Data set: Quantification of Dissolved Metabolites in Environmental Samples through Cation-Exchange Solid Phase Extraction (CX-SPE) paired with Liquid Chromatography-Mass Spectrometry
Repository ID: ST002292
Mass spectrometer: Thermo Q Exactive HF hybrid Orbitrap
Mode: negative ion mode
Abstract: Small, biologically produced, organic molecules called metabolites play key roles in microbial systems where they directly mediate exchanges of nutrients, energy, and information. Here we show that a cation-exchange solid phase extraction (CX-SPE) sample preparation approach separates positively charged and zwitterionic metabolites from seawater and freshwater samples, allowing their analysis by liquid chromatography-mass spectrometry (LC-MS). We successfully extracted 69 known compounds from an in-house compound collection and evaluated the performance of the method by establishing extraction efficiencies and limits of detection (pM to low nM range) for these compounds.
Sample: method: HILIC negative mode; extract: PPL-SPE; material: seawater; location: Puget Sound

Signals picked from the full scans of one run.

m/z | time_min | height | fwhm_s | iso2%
237.088 | 2.26 | 7.5e4 | 7 | -
333.110 | 2.28 | 3.3e5 | 6 | -
113.060 | 2.28 | 3.0e5 | 9 | -
143.034 | 2.28 | 2.2e5 | 10 | -
196.061 | 2.28 | 1.5e5 | 6 | -
288.157 | 2.28 | 1.4e5 | 4 | -
156.051 | 2.28 | 1.2e5 | 4 | -
251.104 | 2.28 | 1.2e5 | 10 | -
216.089 | 2.28 | 1.1e5 | 13 | -
228.088 | 2.28 | 1.0e5 | 12 | -
231.095 | 2.28 | 1.0e5 | 6 | -
357.156 | 2.28 | 1.0e5 | 8 | -
217.119 | 2.31 | 9.2e4 | 9 | -
122.024 | 2.31 | 8.1e4 | 5 | -
170.101 | 2.31 | 6.3e4 | 21 | -
88.003 | 2.31 | 4.6e4 | 24 | -
145.086 | 2.36 | 1.5e5 | 13 | -
242.104 | 2.36 | 5.0e4 | 12 | -
156.066 | 2.37 | 8.6e4 | 16 | -
210.004 | 2.37 | 5.2e4 | 9 | -
76.987 | 2.39 | 1.0e5 | 15 | -
63.999 | 2.39 | 5.9e4 | 12 | -
165.019 | 2.39 | 4.3e4 | 77 | -
109.941 | 2.39 | 4.0e4 | 13 | -
200.057 | 2.40 | 5.0e4 | 5 | -
142.040 | 2.40 | 4.5e4 | 7 | -
170.046 | 2.40 | 4.5e4 | 39 | -
95.975 | 2.42 | 8.7e4 | 82 | -
188.919 | 2.44 | 6.2e4 | 13 | -
102.055 | 2.45 | 1.3e5 | 120 | -
167.053 | 2.48 | 1.2e5 | 50 | -
190.917 | 2.48 | 6.9e4 | 8 | -
61.010 | 2.48 | 4.1e4 | 11 | -
207.087 | 2.50 | 1.3e5 | 15 | -
355.098 | 2.50 | 9.9e4 | 83 | -
164.046 | 2.50 | 9.6e4 | 8 | -
227.155 | 2.50 | 7.0e4 | 15 | -
99.055 | 2.50 | 6.3e4 | 39 | -
134.894 | 2.50 | 5.3e4 | 35 | -
201.113 | 2.50 | 5.2e4 | 12 | -
170.975 | 2.50 | 5.1e4 | 4 | -
147.019 | 2.50 | 4.0e4 | 13 | -
66.009 | 2.51 | 3.3e5 | 7 | -
114.935 | 2.51 | 1.9e5 | 4 | -
108.019 | 2.51 | 1.8e5 | 7 | -
67.029 | 2.51 | 1.5e5 | 6 | -
69.008 | 2.51 | 1.4e5 | 9 | -
160.051 | 2.51 | 9.1e4 | 11 | -
98.035 | 2.51 | 8.3e4 | 28 | -
61.017 | 2.51 | 8.1e4 | 19 | -
191.057 | 2.51 | 4.9e4 | 13 | -
282.098 | 2.51 | 4.3e4 | 23 | -
115.050 | 2.51 | 4.1e4 | 18 | -
131.035 | 2.53 | 3.2e5 | 6 | -
122.035 | 2.53 | 3.2e5 | 6 | -
202.073 | 2.53 | 1.4e5 | 5 | -
161.046 | 2.53 | 1.2e5 | 11 | -
119.060 | 2.53 | 1.2e5 | 6 | -
146.035 | 2.53 | 9.3e4 | 23 | -
119.024 | 2.53 | 8.9e4 | 26 | -
179.057 | 2.53 | 6.4e4 | 9 | -
174.067 | 2.53 | 6.3e4 | 40 | -
140.046 | 2.53 | 5.8e4 | 23 | -
243.100 | 2.53 | 5.7e4 | 14 | -
178.062 | 2.53 | 5.6e4 | 23 | -
147.030 | 2.53 | 5.0e4 | 7 | -
159.030 | 2.53 | 4.7e4 | 26 | -
89.013 | 2.55 | 1.7e5 | 6 | -
211.073 | 2.55 | 6.4e4 | 41 | -
226.010 | 2.55 | 4.0e4 | 7 | -
154.998 | 2.56 | 1.4e5 | 7 | -
312.012 | 2.56 | 4.5e4 | 6 | -
124.990 | 2.58 | 2.7e5 | 15 | -
154.050 | 2.58 | 1.6e5 | 23 | -
61.027 | 2.58 | 7.0e4 | 26 | -
114.935 | 2.59 | 2.7e5 | 5 | -
471.943 | 2.59 | 4.8e4 | 14 | -
215.082 | 2.59 | 4.1e4 | 7 | -
191.093 | 2.61 | 6.9e4 | 24 | -
151.062 | 2.61 | 6.9e4 | 23 | -
193.073 | 2.61 | 5.2e4 | 30 | -
166.957 | 2.61 | 4.8e4 | 24 | -
242.104 | 2.64 | 6.4e4 | 8 | -
129.030 | 2.64 | 6.3e4 | 54 | -
187.073 | 2.64 | 5.5e4 | 26 | -
205.073 | 2.64 | 5.2e4 | 13 | -
191.057 | 2.64 | 5.0e4 | 24 | -
121.059 | 2.64 | 4.5e4 | 9 | -
137.035 | 2.65 | 2.0e5 | 56 | -
93.045 | 2.67 | 9.0e4 | 57 | -
253.072 | 2.67 | 4.0e4 | 14 | -
61.004 | 2.69 | 7.2e4 | 19 | -
150.030 | 2.69 | 5.5e4 | 30 | -
369.119 | 2.69 | 4.2e4 | 16 | -
229.108 | 2.70 | 4.5e4 | 6 | -
172.070 | 2.72 | 5.7e4 | 11 | -
218.105 | 2.72 | 4.8e4 | 29 | -
127.003 | 2.72 | 4.3e4 | 21 | -
312.012 | 2.72 | 4.3e4 | 28 | -
196.065 | 2.73 | 9.2e4 | 29 | -
212.016 | 2.73 | 5.3e4 | 8 | -
328.156 | 2.73 | 4.6e4 | 29 | -
221.082 | 2.73 | 4.5e4 | 20 | -
172.051 | 2.73 | 4.3e4 | 10 | -
272.019 | 2.75 | 1.2e5 | 135 | -
157.011 | 2.75 | 4.5e4 | 54 | -
100.003 | 2.75 | 4.2e4 | 17 | -
195.029 | 2.76 | 4.9e4 | 7 | -
198.078 | 2.78 | 1.8e5 | 13 | -
188.093 | 2.78 | 8.0e4 | 9 | -
184.109 | 2.78 | 6.5e4 | 69 | -
146.054 | 2.78 | 6.4e4 | 29 | -
176.082 | 2.78 | 5.8e4 | 24 | -
100.960 | 2.78 | 4.8e4 | 130 | -
229.084 | 2.78 | 4.4e4 | 21 | -
115.029 | 2.79 | 6.7e4 | 24 | -
162.959 | 2.79 | 4.6e4 | 83 | -
61.017 | 2.81 | 1.8e5 | 4 | -
105.935 | 2.81 | 5.1e4 | 7 | -
144.974 | 2.81 | 4.2e4 | 14 | -
90.009 | 2.83 | 2.2e5 | 12 | -
125.899 | 2.83 | 1.9e5 | 9 | -
203.869 | 2.83 | 1.7e5 | 7 | -
136.862 | 2.83 | 1.6e5 | 11 | -
160.062 | 2.83 | 1.1e5 | 16 | -
130.930 | 2.83 | 8.6e4 | 7 | -
137.046 | 2.83 | 8.4e4 | 25 | -
127.896 | 2.83 | 7.2e4 | 9 | -
221.800 | 2.83 | 7.0e4 | 5 | -
223.798 | 2.83 | 6.8e4 | 7 | -
560.876 | 2.83 | 6.6e4 | 12 | -
123.019 | 2.83 | 6.0e4 | 46 | -
173.828 | 2.83 | 5.7e4 | 15 | -
426.839 | 2.83 | 5.2e4 | 4 | -
225.796 | 2.83 | 4.1e4 | 5 | -
126.055 | 2.83 | 4.0e4 | 10 | -
167.836 | 2.84 | 3.5e5 | 9 | -
171.831 | 2.84 | 2.3e5 | 10 | -
205.867 | 2.84 | 1.6e5 | 6 | -
346.872 | 2.84 | 1.1e5 | 9 | -
212.834 | 2.84 | 1.0e5 | 6 | -
214.832 | 2.86 | 1.2e5 | 7 | -
348.870 | 2.86 | 9.3e4 | 7 | -
226.073 | 2.86 | 4.7e4 | 18 | -
223.073 | 2.86 | 4.7e4 | 31 | -
88.039 | 2.86 | 4.4e4 | 70 | -
267.100 | 2.86 | 4.2e4 | 13 | -
158.035 | 2.86 | 4.0e4 | 9 | -
109.941 | 2.87 | 5.0e4 | 31 | -
115.932 | 2.87 | 5.0e4 | 5 | -
123.067 | 2.92 | 1.6e5 | 22 | -
121.040 | 2.92 | 1.5e5 | 27 | -
135.067 | 2.92 | 1.5e5 | 17 | -
162.078 | 2.92 | 1.3e5 | 23 | -
156.056 | 2.92 | 8.5e4 | 20 | -
104.024 | 2.92 | 7.9e4 | 19 | -
83.049 | 2.92 | 4.1e4 | 59 | -
134.035 | 2.94 | 3.5e5 | 34 | -
147.067 | 2.94 | 3.4e5 | 13 | -
150.066 | 2.94 | 3.2e5 | 23 | -
186.078 | 2.94 | 2.8e5 | 16 | -
111.055 | 2.94 | 2.5e5 | 12 | -
96.056 | 2.94 | 2.3e5 | 27 | -
146.071 | 2.94 | 2.2e5 | 4 | -
144.056 | 2.94 | 2.2e5 | 13 | -
138.066 | 2.94 | 2.1e5 | 16 | -
177.078 | 2.94 | 1.9e5 | 23 | -
149.046 | 2.94 | 1.7e5 | 5 | -
134.071 | 2.94 | 1.7e5 | 5 | -
116.024 | 2.94 | 1.7e5 | 7 | -
161.082 | 2.94 | 1.3e5 | 4 | -
125.035 | 2.94 | 1.3e5 | 52 | -
190.073 | 2.94 | 1.3e5 | 7 | -
135.055 | 2.94 | 1.2e5 | 13 | -
158.046 | 2.94 | 9.9e4 | 14 | -
107.037 | 2.94 | 9.9e4 | 9 | -
135.030 | 2.94 | 9.1e4 | 6 | -
164.082 | 2.94 | 8.8e4 | 7 | -
142.040 | 2.94 | 8.8e4 | 19 | -
148.062 | 2.94 | 8.3e4 | 7 | -
94.040 | 2.94 | 7.9e4 | 7 | -
61.004 | 2.94 | 7.1e4 | 13 | -
117.045 | 2.94 | 6.1e4 | 27 | -
200.057 | 2.94 | 5.8e4 | 58 | -
193.073 | 2.94 | 5.5e4 | 6 | -
147.056 | 2.94 | 5.0e4 | 15 | -
150.030 | 2.94 | 4.8e4 | 11 | -
125.071 | 2.94 | 4.1e4 | 16 | -
96.008 | 2.95 | 8.9e4 | 42 | -
227.147 | 2.95 | 5.3e4 | 17 | -
136.942 | 2.97 | 4.0e4 | 12 | -
149.046 | 3.00 | 9.8e4 | 4 | -
76.003 | 3.00 | 6.0e4 | 7 | -
215.082 | 3.00 | 4.1e4 | 12 | -
212.018 | 3.01 | 7.1e4 | 50 | -
147.030 | 3.01 | 4.2e4 | 7 | -
194.905 | 3.04 | 7.4e4 | 70 | -
221.154 | 3.04 | 5.2e4 | 20 | -
183.004 | 3.04 | 4.3e4 | 18 | -
133.991 | 3.06 | 4.2e4 | 16 | -
257.067 | 3.06 | 4.0e4 | 21 | -
90.009 | 3.09 | 2.1e5 | 5 | -
117.091 | 3.09 | 6.2e4 | 30 | -
131.035 | 3.11 | 2.8e5 | 6 | -
115.075 | 3.11 | 2.8e5 | 15 | -
138.030 | 3.11 | 6.6e4 | 5 | -
95.060 | 3.11 | 5.4e4 | 37 | -
158.046 | 3.11 | 4.7e4 | 5 | -
182.046 | 3.11 | 4.4e4 | 37 | -
245.103 | 3.11 | 4.1e4 | 19 | -
111.019 | 3.12 | 1.1e5 | 5 | -
76.987 | 3.12 | 1.1e5 | 7 | -
61.027 | 3.12 | 8.5e4 | 21 | -
96.969 | 3.12 | 4.5e4 | 33 | -
128.054 | 3.14 | 9.6e4 | 15 | -
227.105 | 3.14 | 5.3e4 | 36 | -
96.984 | 3.15 | 1.9e5 | 79 | -
227.143 | 3.15 | 5.6e4 | 14 | -
293.115 | 3.15 | 4.1e4 | 9 | -
198.954 | 3.17 | 4.0e4 | 38 | -
224.013 | 3.19 | 1.2e5 | 137 | -
247.083 | 3.19 | 5.5e4 | 38 | -
61.009 | 3.20 | 5.4e4 | 6 | -
136.990 | 3.22 | 7.7e4 | 27 | -
130.057 | 3.22 | 6.3e4 | 14 | -
212.015 | 3.23 | 5.7e4 | 18 | -
61.027 | 3.25 | 6.9e4 | 8 | -
133.029 | 3.26 | 1.7e5 | 9 | -
177.019 | 3.26 | 1.0e5 | 11 | -
63.999 | 3.26 | 6.5e4 | 127 | -
154.014 | 3.26 | 6.4e4 | 18 | -
61.036 | 3.26 | 4.9e4 | 23 | -
170.046 | 3.26 | 4.8e4 | 20 | -
101.035 | 3.26 | 4.8e4 | 35 | -
145.086 | 3.26 | 4.3e4 | 17 | -
221.009 | 3.28 | 2.6e5 | 8 | -
186.078 | 3.28 | 2.6e5 | 16 | -
172.062 | 3.28 | 2.0e5 | 13 | -
108.019 | 3.28 | 1.6e5 | 8 | -
149.046 | 3.28 | 1.5e5 | 15 | -
135.067 | 3.28 | 1.5e5 | 16 | -
160.062 | 3.28 | 9.3e4 | 14 | -
110.043 | 3.28 | 8.1e4 | 7 | -
227.137 | 3.28 | 5.7e4 | 39 | -
147.030 | 3.28 | 4.8e4 | 12 | -
152.034 | 3.28 | 4.6e4 | 35 | -
126.030 | 3.28 | 4.5e4 | 17 | -
252.100 | 3.28 | 4.1e4 | 15 | -
187.073 | 3.28 | 4.1e4 | 12 | -
185.154 | 3.28 | 4.0e4 | 80 | -
109.051 | 3.29 | 5.8e4 | 10 | -
313.093 | 3.29 | 4.6e4 | 59 | -
96.044 | 3.29 | 4.5e4 | 11 | -
267.088 | 3.29 | 4.3e4 | 24 | -
328.156 | 3.29 | 4.1e4 | 40 | -
337.130 | 3.31 | 4.9e4 | 7 | -
228.205 | 3.31 | 4.5e4 | 59 | -
122.035 | 3.33 | 3.4e5 | 9 | -
144.056 | 3.33 | 1.9e5 | 15 | -
121.040 | 3.33 | 1.8e5 | 16 | -
189.078 | 3.33 | 1.7e5 | 17 | -
161.046 | 3.33 | 1.1e5 | 16 | -
137.046 | 3.33 | 6.7e4 | 23 | -
150.030 | 3.33 | 6.4e4 | 19 | -
178.061 | 3.33 | 5.9e4 | 8 | -
281.249 | 3.33 | 5.5e4 | 99 | -
176.057 | 3.33 | 5.1e4 | 10 | -
265.157 | 3.33 | 4.8e4 | 121 | -
193.073 | 3.33 | 4.7e4 | 9 | -
125.071 | 3.33 | 4.5e4 | 8 | -
281.115 | 3.33 | 4.3e4 | 49 | -
115.050 | 3.33 | 4.0e4 | 13 | -
167.053 | 3.34 | 1.2e5 | 18 | -
193.050 | 3.34 | 4.0e4 | 62 | -
90.009 | 3.36 | 2.0e5 | 15 | -
119.024 | 3.36 | 1.1e5 | 13 | -
142.040 | 3.36 | 6.0e4 | 22 | -
242.104 | 3.36 | 5.6e4 | 27 | -
226.072 | 3.36 | 5.5e4 | 45 | -
157.011 | 3.36 | 4.2e4 | 30 | -
61.017 | 3.39 | 1.3e5 | 7 | -
99.008 | 3.39 | 4.4e4 | 62 | -
326.188 | 3.40 | 4.9e4 | 76 | -
220.976 | 3.40 | 4.8e4 | 10 | -
111.008 | 3.42 | 7.5e4 | 24 | -
212.132 | 3.42 | 6.6e4 | 30 | -
170.082 | 3.42 | 4.3e4 | 94 | -
312.011 | 3.44 | 5.2e4 | 82 | -
285.098 | 3.44 | 5.1e4 | 86 | -
237.077 | 3.44 | 4.4e4 | 8 | -
87.019 | 3.44 | 4.0e4 | 17 | -
167.053 | 3.45 | 1.0e5 | 7 | -
277.145 | 3.47 | 4.2e4 | 8 | -
61.001 | 3.48 | 1.9e5 | 6 | -
125.060 | 3.48 | 4.6e4 | 56 | -
285.271 | 3.48 | 4.5e4 | 11 | -
169.069 | 3.50 | 3.1e5 | 23 | -
337.331 | 3.50 | 9.1e4 | 64 | -
257.067 | 3.50 | 4.5e4 | 30 | -
309.109 | 3.51 | 4.8e4 | 30 | -
300.980 | 3.51 | 4.6e4 | 8 | -
211.073 | 3.53 | 5.5e4 | 27 | -
103.039 | 3.55 | 7.3e4 | 41 | -
315.109 | 3.55 | 4.4e4 | 14 | -
228.070 | 3.55 | 4.3e4 | 40 | -
167.053 | 3.56 | 1.1e5 | 8 | -
141.074 | 3.56 | 5.9e4 | 21 | -
172.070 | 3.56 | 4.0e4 | 12 | -
212.134 | 3.58 | 5.4e4 | 9 | -
150.066 | 3.59 | 2.7e5 | 8 | -
122.035 | 3.59 | 2.1e5 | 8 | -
108.019 | 3.59 | 1.4e5 | 10 | -
160.062 | 3.59 | 8.7e4 | 12 | -
164.057 | 3.59 | 4.9e4 | 9 | -
104.024 | 3.61 | 9.0e4 | 9 | -
148.062 | 3.61 | 8.4e4 | 13 | -
94.040 | 3.61 | 5.5e4 | 11 | -
178.073 | 3.61 | 5.3e4 | 32 | -
189.040 | 3.61 | 4.8e4 | 12 | -
471.943 | 3.61 | 4.7e4 | 35 | -
125.071 | 3.61 | 4.6e4 | 10 | -
137.071 | 3.61 | 4.1e4 | 9 | -
134.972 | 3.61 | 4.1e4 | 36 | -
195.029 | 3.62 | 5.2e4 | 7 | -
197.009 | 3.62 | 4.9e4 | 7 | -
341.125 | 3.62 | 4.4e4 | 47 | -
61.004 | 3.64 | 5.3e4 | 8 | -
183.029 | 3.65 | 7.6e4 | 8 | -
207.087 | 3.65 | 5.8e4 | 22 | -
281.103 | 3.65 | 4.9e4 | 31 | -
95.951 | 3.67 | 1.4e5 | 8 | -
153.030 | 3.67 | 6.2e4 | 9 | -
79.956 | 3.69 | 2.2e5 | 168 | -
155.071 | 3.69 | 9.5e4 | 6 | -
116.042 | 3.69 | 4.3e4 | 13 | -
273.098 | 3.69 | 4.1e4 | 74 | -
248.080 | 3.69 | 4.1e4 | 14 | -
215.068 | 3.69 | 4.0e4 | 12 | -
228.070 | 3.70 | 4.2e4 | 4 | -
61.027 | 3.72 | 8.1e4 | 38 | -
181.051 | 3.72 | 4.0e4 | 9 | -
196.074 | 3.73 | 4.6e4 | 8 | -
84.008 | 3.75 | 1.0e5 | 154 | -
139.003 | 3.76 | 1.2e5 | 8 | -
186.078 | 3.78 | 2.6e5 | 37 | -
108.056 | 3.78 | 2.3e5 | 38 | -
89.013 | 3.78 | 1.1e5 | 34 | -
99.044 | 3.78 | 9.3e4 | 48 | -
156.056 | 3.78 | 7.8e4 | 35 | -
176.082 | 3.78 | 5.3e4 | 55 | -
295.119 | 3.78 | 5.0e4 | 40 | -
194.076 | 3.80 | 1.1e5 | 24 | -
210.931 | 3.80 | 1.1e5 | 48 | -
168.030 | 3.80 | 9.4e4 | 18 | -
131.070 | 3.80 | 6.6e4 | 19 | -
139.014 | 3.80 | 4.6e4 | 10 | -
167.053 | 3.81 | 1.1e5 | 15 | -
258.921 | 3.81 | 6.4e4 | 25 | -
353.124 | 3.81 | 5.8e4 | 18 | -
351.145 | 3.81 | 4.9e4 | 20 | -
365.125 | 3.81 | 4.6e4 | 54 | -
245.067 | 3.81 | 4.2e4 | 65 | -
141.066 | 3.81 | 4.0e4 | 13 | -
161.082 | 3.83 | 1.3e5 | 26 | -
174.078 | 3.83 | 1.3e5 | 6 | -
119.060 | 3.83 | 1.2e5 | 25 | -
229.084 | 3.83 | 5.5e4 | 56 | -
193.073 | 3.83 | 5.3e4 | 8 | -
195.066 | 3.83 | 5.2e4 | 26 | -
121.059 | 3.83 | 4.9e4 | 14 | -
154.062 | 3.83 | 4.7e4 | 14 | -
242.104 | 3.83 | 4.5e4 | 8 | -
218.068 | 3.83 | 4.5e4 | 22 | -
91.039 | 3.83 | 4.4e4 | 100 | -
131.060 | 3.83 | 4.4e4 | 8 | -
134.972 | 3.83 | 4.2e4 | 21 | -
182.046 | 3.83 | 4.1e4 | 29 | -
198.004 | 3.84 | 1.4e5 | 5 | -
195.029 | 3.84 | 7.4e4 | 8 | -
299.114 | 3.84 | 5.6e4 | 35 | -
367.140 | 3.84 | 4.8e4 | 25 | -
257.240 | 3.84 | 4.5e4 | 33 | -
321.110 | 3.84 | 4.1e4 | 25 | -
66.009 | 3.86 | 3.4e5 | 7 | -
147.067 | 3.86 | 3.4e5 | 37 | -
108.019 | 3.86 | 2.2e5 | 7 | -
79.029 | 3.86 | 1.0e5 | 15 | -
191.093 | 3.86 | 1.0e5 | 24 | -
84.019 | 3.86 | 9.5e4 | 13 | -
84.044 | 3.86 | 8.8e4 | 22 | -
199.073 | 3.86 | 8.7e4 | 14 | -
255.100 | 3.86 | 6.2e4 | 59 | -
211.912 | 3.86 | 6.2e4 | 27 | -
218.104 | 3.86 | 6.1e4 | 32 | -
120.019 | 3.86 | 6.1e4 | 52 | -
140.046 | 3.86 | 6.0e4 | 42 | -
146.046 | 3.86 | 5.6e4 | 22 | -
151.050 | 3.86 | 5.1e4 | 58 | -
115.050 | 3.86 | 5.0e4 | 52 | -
94.931 | 3.86 | 4.3e4 | 10 | -
